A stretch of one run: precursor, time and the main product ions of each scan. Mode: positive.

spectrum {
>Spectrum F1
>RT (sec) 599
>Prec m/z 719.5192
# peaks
719.512:100
593.373:92
453.221:67
594.371:46
579.358:36
454.225:23
327.082:22
580.361:18
467.232:17
575.500:17
601.542:17
603.536:14
581.371:14
420.940:13
}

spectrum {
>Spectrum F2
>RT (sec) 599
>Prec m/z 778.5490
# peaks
719.521:100
593.375:44
720.523:33
356.070:18
594.379:15
741.490:14
467.240:13
299.061:10
579.347:10
513.109:10
221.091:10
453.209:10
446.114:9
429.073:9
}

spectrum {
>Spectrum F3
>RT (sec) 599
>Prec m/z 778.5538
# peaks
593.382:100
720.518:88
719.515:85
355.070:29
359.024:28
453.220:18
594.382:18
357.067:17
429.083:15
371.098:15
721.512:14
579.367:14
241.089:12
285.012:12
}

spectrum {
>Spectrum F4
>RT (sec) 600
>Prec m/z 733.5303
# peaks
719.518:100
593.370:47
720.520:20
195.006:20
579.358:17
467.229:9
580.377:8
575.497:7
230.192:7
537.488:7
245.250:7
607.398:7
327.078:7
439.206:7
}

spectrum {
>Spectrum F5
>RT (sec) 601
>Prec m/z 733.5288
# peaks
719.512:100
593.379:72
594.380:40
720.518:32
327.077:27
453.219:25
195.001:21
733.532:20
589.555:16
467.234:16
579.354:14
454.221:13
590.561:10
328.084:10
}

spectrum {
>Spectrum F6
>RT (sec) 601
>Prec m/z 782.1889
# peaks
782.186:100
357.067:48
355.072:40
356.074:28
301.059:26
719.510:24
299.063:24
431.087:22
359.029:22
358.066:21
362.025:18
184.072:16
359.060:15
720.523:13
}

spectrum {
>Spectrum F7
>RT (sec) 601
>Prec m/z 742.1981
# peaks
299.062:100
359.029:85
603.539:52
301.062:39
239.094:36
225.043:35
599.507:31
722.517:26
221.082:25
493.023:25
360.025:24
361.034:23
191.178:20
605.545:20
}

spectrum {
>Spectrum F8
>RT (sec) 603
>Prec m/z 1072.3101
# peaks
355.072:100
429.087:64
357.065:33
286.009:27
371.099:23
281.050:23
299.056:21
431.097:20
359.030:20
447.108:17
361.031:17
297.088:16
356.073:15
415.028:15
}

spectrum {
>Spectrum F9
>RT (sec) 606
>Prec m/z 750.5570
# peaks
733.527:100
734.533:62
593.368:49
605.560:30
607.396:22
575.537:20
594.376:14
174.144:13
747.608:13
595.385:13
675.456:12
732.523:12
472.367:12
339.292:11
}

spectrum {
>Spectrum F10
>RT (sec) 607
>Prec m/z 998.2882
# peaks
355.072:100
429.079:44
371.100:35
223.063:24
299.063:23
281.050:22
357.062:19
359.037:17
445.117:16
430.094:14
341.021:13
400.998:9
503.106:9
360.042:9
}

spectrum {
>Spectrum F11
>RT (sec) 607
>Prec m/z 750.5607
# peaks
733.535:100
593.371:45
594.381:40
734.544:27
607.394:25
608.411:24
583.405:21
366.966:21
305.178:19
523.338:18
345.222:18
469.232:17
747.571:17
261.166:16
}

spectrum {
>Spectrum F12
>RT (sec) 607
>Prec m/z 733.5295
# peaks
719.513:100
579.360:42
593.375:41
453.220:20
720.513:17
195.004:13
594.376:12
607.380:11
595.380:9
589.552:9
467.233:8
597.829:8
263.246:8
184.073:7
}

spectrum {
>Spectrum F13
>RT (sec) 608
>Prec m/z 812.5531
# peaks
599.502:100
600.503:67
749.503:27
601.501:24
336.265:23
809.601:21
649.405:20
216.125:19
812.551:18
233.172:17
349.265:17
319.206:16
184.097:15
261.172:15
}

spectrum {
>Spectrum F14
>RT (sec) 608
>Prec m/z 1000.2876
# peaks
355.068:100
429.084:78
356.071:45
371.097:43
359.028:37
372.104:24
299.068:23
342.018:21
430.086:21
341.026:19
360.024:16
285.007:16
357.068:15
373.068:14
}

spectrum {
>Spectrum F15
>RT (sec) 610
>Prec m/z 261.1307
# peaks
261.127:100
184.106:30
202.128:13
245.115:12
256.883:10
205.126:8
231.901:6
}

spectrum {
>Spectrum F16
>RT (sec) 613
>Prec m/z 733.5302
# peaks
719.514:100
733.520:51
593.376:33
327.084:27
720.510:22
594.374:21
579.359:17
195.001:17
590.561:14
453.219:13
454.220:12
589.564:12
467.255:12
575.517:12
}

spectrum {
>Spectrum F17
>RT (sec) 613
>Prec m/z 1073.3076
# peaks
355.071:100
429.085:69
299.056:38
371.099:32
266.992:29
430.089:26
361.024:25
373.096:24
341.024:23
372.106:20
358.071:19
446.118:19
356.060:16
357.061:15
}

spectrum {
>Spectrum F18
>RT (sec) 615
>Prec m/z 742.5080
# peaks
742.505:100
599.502:82
195.008:33
600.508:28
319.257:22
306.282:22
406.202:22
549.496:21
241.075:20
739.339:20
631.586:19
218.193:18
507.299:17
621.505:17
}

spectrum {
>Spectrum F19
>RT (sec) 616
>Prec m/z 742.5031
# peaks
742.499:100
599.509:25
551.497:19
601.531:14
603.533:12
602.509:11
364.372:11
550.505:11
223.224:9
600.515:9
198.052:9
294.273:9
325.283:8
318.308:8
}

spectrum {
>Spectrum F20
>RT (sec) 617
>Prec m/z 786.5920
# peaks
184.074:100
647.571:22
575.493:19
213.163:15
460.166:14
617.348:12
356.290:12
633.551:11
276.269:10
529.317:10
231.170:9
297.272:9
483.394:9
662.164:8
}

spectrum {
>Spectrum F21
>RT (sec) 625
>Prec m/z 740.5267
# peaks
599.505:100
600.515:75
603.539:58
551.491:57
720.506:53
719.510:51
551.538:49
300.288:49
433.292:43
327.278:39
201.102:34
485.186:33
562.513:33
407.257:33
}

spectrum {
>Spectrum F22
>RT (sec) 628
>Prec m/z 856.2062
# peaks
357.067:100
356.070:79
355.071:79
299.062:72
856.207:65
361.028:51
358.069:37
300.060:36
431.089:29
225.060:26
223.063:26
301.061:24
430.088:23
359.024:23
}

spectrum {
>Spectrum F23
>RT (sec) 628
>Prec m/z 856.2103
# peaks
357.068:100
355.070:76
356.069:72
856.205:60
299.061:48
361.021:34
373.100:34
358.071:32
360.027:30
301.059:28
225.044:28
430.088:24
223.058:20
341.018:20
}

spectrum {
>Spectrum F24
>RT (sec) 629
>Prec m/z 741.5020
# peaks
741.499:100
599.502:73
551.502:47
229.123:30
600.510:30
552.502:29
550.486:18
580.359:18
721.520:18
739.805:18
455.221:18
189.030:17
295.209:17
720.525:16
}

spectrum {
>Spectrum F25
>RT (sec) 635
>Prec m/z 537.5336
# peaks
282.275:100
299.060:98
300.062:39
301.062:39
344.983:38
283.282:32
346.971:28
415.041:26
281.042:23
282.059:23
416.042:20
285.016:18
225.058:16
318.069:15
}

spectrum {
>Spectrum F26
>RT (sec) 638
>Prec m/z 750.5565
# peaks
733.530:100
734.531:91
607.392:53
593.365:45
423.253:28
467.256:19
575.509:16
453.373:16
735.536:15
325.278:14
198.972:13
605.549:13
594.381:12
336.222:12
}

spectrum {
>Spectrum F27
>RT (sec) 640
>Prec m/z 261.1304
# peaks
261.128:100
202.881:19
197.104:15
221.189:13
205.126:7
182.084:5
}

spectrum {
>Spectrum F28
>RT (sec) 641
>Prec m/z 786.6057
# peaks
184.072:100
339.292:14
784.501:14
634.036:14
751.603:13
237.115:11
263.242:11
354.114:10
573.406:10
728.955:9
739.094:9
301.241:9
359.231:9
415.098:9
}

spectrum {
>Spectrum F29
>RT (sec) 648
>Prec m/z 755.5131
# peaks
755.507:100
711.375:46
712.383:39
251.184:18
195.016:16
625.066:16
233.182:15
184.072:15
311.245:15
164.957:15
610.382:12
709.494:12
593.375:12
468.237:11
}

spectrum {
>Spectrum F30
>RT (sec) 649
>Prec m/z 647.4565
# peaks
647.450:100
384.913:13
370.165:12
347.194:12
291.110:11
645.498:10
531.244:9
348.179:9
441.280:9
385.235:9
645.572:8
537.497:8
603.384:7
384.996:6
}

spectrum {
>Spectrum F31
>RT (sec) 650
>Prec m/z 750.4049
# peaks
709.380:100
711.378:49
710.382:45
712.378:26
733.524:16
734.538:15
594.374:8
713.368:6
735.547:4
748.671:4
607.397:4
593.382:3
195.011:3
261.152:3
}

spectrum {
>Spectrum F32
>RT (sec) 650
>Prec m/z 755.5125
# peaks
711.386:100
712.386:84
710.375:30
713.384:17
594.371:14
695.330:13
379.007:11
408.305:11
193.193:10
711.938:10
736.542:10
734.531:9
552.053:9
175.138:9
}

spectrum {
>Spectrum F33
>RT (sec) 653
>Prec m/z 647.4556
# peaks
647.454:100
441.288:21
347.176:10
385.229:6
349.181:6
283.256:4
459.305:4
442.305:4
312.298:4
617.676:4
645.490:4
257.182:4
645.448:3
362.339:3
}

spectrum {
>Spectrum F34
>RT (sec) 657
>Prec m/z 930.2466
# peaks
355.069:100
357.068:82
356.071:76
359.031:40
358.068:38
361.024:38
299.064:37
429.093:37
285.012:35
430.089:34
301.059:33
360.025:32
302.057:29
371.100:29
}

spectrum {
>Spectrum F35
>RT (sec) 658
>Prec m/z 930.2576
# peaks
355.067:100
356.069:58
285.004:48
361.024:47
357.065:46
360.032:33
429.086:33
431.089:33
301.063:33
358.067:32
372.108:27
359.022:23
299.066:21
373.095:18
}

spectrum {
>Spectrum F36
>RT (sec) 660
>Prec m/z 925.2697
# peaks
355.069:100
359.028:52
299.064:46
922.021:34
371.097:31
356.071:30
357.065:24
281.049:22
429.089:21
923.010:21
373.082:19
285.007:19
372.104:19
430.090:16
}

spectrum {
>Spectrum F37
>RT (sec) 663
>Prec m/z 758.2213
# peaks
299.063:100
355.069:60
415.036:35
361.024:31
359.029:31
429.087:30
430.092:28
184.079:27
341.016:27
281.051:26
360.030:22
300.061:22
755.504:22
756.495:21
}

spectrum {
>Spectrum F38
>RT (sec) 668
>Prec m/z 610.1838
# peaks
355.073:100
285.007:82
299.060:80
418.997:47
239.094:45
356.072:41
357.065:28
267.000:26
281.051:25
419.989:20
221.084:16
417.031:13
222.086:13
326.976:13
}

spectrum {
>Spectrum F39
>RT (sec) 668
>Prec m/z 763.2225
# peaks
299.061:100
359.029:84
300.062:71
301.059:62
360.026:55
281.051:51
417.035:48
415.037:48
416.040:45
240.096:40
430.089:38
362.020:37
356.067:35
342.016:33
}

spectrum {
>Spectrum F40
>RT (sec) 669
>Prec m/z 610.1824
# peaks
355.069:100
299.060:56
285.011:51
239.095:43
418.991:40
356.070:35
357.066:21
221.083:20
400.988:18
286.005:17
266.999:16
268.983:14
281.051:14
373.081:14
}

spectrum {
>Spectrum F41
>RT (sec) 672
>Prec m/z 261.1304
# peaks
261.131:100
248.907:11
220.864:9
184.096:5
}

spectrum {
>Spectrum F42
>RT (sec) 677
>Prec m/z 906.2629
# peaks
355.068:100
341.018:87
429.085:83
225.040:49
430.089:43
239.095:37
357.068:32
359.026:29
431.092:28
300.059:26
240.090:26
356.068:24
299.066:21
207.029:18
}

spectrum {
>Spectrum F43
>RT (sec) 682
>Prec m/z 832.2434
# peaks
355.068:100
299.061:49
356.068:37
239.093:29
415.035:28
225.041:27
357.065:23
359.030:21
281.052:20
285.006:17
221.082:15
417.034:12
361.021:12
429.087:12
}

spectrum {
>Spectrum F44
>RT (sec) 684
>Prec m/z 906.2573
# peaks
355.069:100
429.088:76
359.028:64
299.061:52
239.094:48
356.070:32
430.088:22
415.034:22
341.016:21
431.087:20
225.043:17
360.030:17
221.083:17
240.096:14
}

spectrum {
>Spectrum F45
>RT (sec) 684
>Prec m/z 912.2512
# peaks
357.069:100
355.072:74
432.083:60
430.091:59
361.023:57
360.026:53
431.087:51
299.062:46
429.091:46
239.097:44
359.025:44
341.013:44
227.039:40
418.035:37
}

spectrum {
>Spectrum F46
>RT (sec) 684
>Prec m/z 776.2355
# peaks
355.071:100
299.061:31
359.020:23
430.102:22
223.063:22
344.989:21
758.208:21
226.044:20
535.305:18
227.021:18
281.053:16
342.021:16
495.273:15
433.059:15
}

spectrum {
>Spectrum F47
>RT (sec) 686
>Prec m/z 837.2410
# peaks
355.071:100
356.069:88
299.061:81
357.066:70
239.095:70
359.024:42
300.059:40
240.093:39
225.044:36
361.017:33
285.010:32
421.007:27
358.068:25
241.095:23
}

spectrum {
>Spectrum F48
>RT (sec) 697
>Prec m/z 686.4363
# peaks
686.434:100
683.615:26
553.346:24
315.200:23
683.403:19
683.663:19
430.082:17
599.578:17
676.848:17
684.652:17
361.032:15
440.207:15
666.631:13
355.081:12
}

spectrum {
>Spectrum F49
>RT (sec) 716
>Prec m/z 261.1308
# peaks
261.129:100
184.100:22
218.167:11
176.136:5
}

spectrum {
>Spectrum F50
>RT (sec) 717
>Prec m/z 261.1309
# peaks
261.130:100
184.100:10
204.116:7
189.096:6
259.025:4
}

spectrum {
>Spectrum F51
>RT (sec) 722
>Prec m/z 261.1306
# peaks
261.132:100
189.094:4
183.089:4
238.882:4
219.158:3
184.092:3
220.140:3
204.097:3
259.116:3
218.089:2
}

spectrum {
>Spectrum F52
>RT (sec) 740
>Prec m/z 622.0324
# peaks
622.036:100
540.002:29
302.831:20
521.874:19
432.240:18
506.121:18
326.866:18
559.059:16
539.169:16
442.220:16
513.056:15
501.742:14
571.789:14
520.669:14
}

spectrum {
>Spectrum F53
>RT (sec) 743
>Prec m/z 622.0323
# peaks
622.029:100
444.780:12
559.144:10
603.802:10
550.687:9
415.215:9
619.046:9
488.022:9
585.657:8
540.006:8
558.034:8
437.781:8
592.665:8
454.712:8
}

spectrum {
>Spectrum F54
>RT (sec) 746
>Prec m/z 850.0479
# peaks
807.993:100
809.003:24
511.228:18
691.735:18
658.245:17
669.117:17
708.484:16
531.327:13
681.304:12
810.002:11
273.955:10
768.520:10
837.433:10
533.747:10
}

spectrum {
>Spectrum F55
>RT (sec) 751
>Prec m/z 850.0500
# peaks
808.008:100
674.769:24
648.364:21
492.794:18
808.982:16
627.787:14
642.730:13
658.119:13
586.174:13
663.643:13
841.927:12
832.826:11
432.776:11
808.697:11
}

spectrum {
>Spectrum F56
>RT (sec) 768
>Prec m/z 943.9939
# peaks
943.992:100
652.693:12
671.030:12
742.748:10
561.883:8
711.883:8
783.764:8
738.730:7
790.987:7
671.565:6
668.814:6
741.963:6
757.763:5
645.669:5
}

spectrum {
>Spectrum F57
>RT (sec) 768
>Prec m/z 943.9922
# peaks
943.998:100
646.998:10
643.453:10
834.908:10
250.179:9
504.248:9
704.717:9
734.644:9
793.620:9
590.169:8
730.261:8
557.711:7
511.947:7
649.497:7
}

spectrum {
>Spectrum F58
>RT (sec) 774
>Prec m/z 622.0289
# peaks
622.026:100
540.006:30
397.994:20
478.003:19
537.994:18
413.971:17
489.885:16
558.019:16
332.989:14
331.814:14
360.842:13
388.029:13
480.171:13
461.779:12
}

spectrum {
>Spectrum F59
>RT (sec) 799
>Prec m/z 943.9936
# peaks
943.996:100
305.041:14
733.762:11
590.871:11
774.263:9
834.693:9
729.795:9
537.797:8
301.175:8
795.970:7
869.417:7
922.013:7
736.768:7
675.821:7
}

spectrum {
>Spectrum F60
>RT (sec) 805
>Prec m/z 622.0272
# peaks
622.028:100
235.973:16
433.492:15
180.898:13
325.784:13
332.955:12
484.747:10
424.766:10
331.954:9
539.991:9
558.008:9
272.969:8
487.913:8
559.025:8
}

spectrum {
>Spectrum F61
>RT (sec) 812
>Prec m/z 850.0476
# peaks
808.003:100
808.998:47
551.849:17
560.972:17
423.026:14
450.831:14
575.272:14
736.868:14
714.800:13
670.971:13
491.785:12
560.815:11
510.949:11
425.833:10
}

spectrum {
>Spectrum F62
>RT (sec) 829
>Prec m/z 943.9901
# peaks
943.990:100
773.730:15
814.904:14
784.671:13
452.914:12
632.744:12
758.655:12
462.860:12
760.825:11
775.556:11
662.783:10
785.729:9
651.795:9
703.961:8
}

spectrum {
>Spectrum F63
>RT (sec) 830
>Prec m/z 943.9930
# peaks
944.002:100
765.842:18
680.685:17
856.804:15
679.800:15
340.142:14
718.752:14
751.893:14
602.813:13
560.761:12
871.894:11
655.014:11
885.208:11
625.807:9
}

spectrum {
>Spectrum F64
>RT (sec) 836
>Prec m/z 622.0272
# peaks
622.033:100
477.991:28
274.925:15
358.802:14
540.008:13
462.307:13
432.899:13
241.966:12
378.975:11
602.008:11
441.051:11
472.847:11
412.960:10
559.014:10
}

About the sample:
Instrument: maXis
Method: C18 reversed phase, ESI, maXis Q-TOF
Run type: standard
Study: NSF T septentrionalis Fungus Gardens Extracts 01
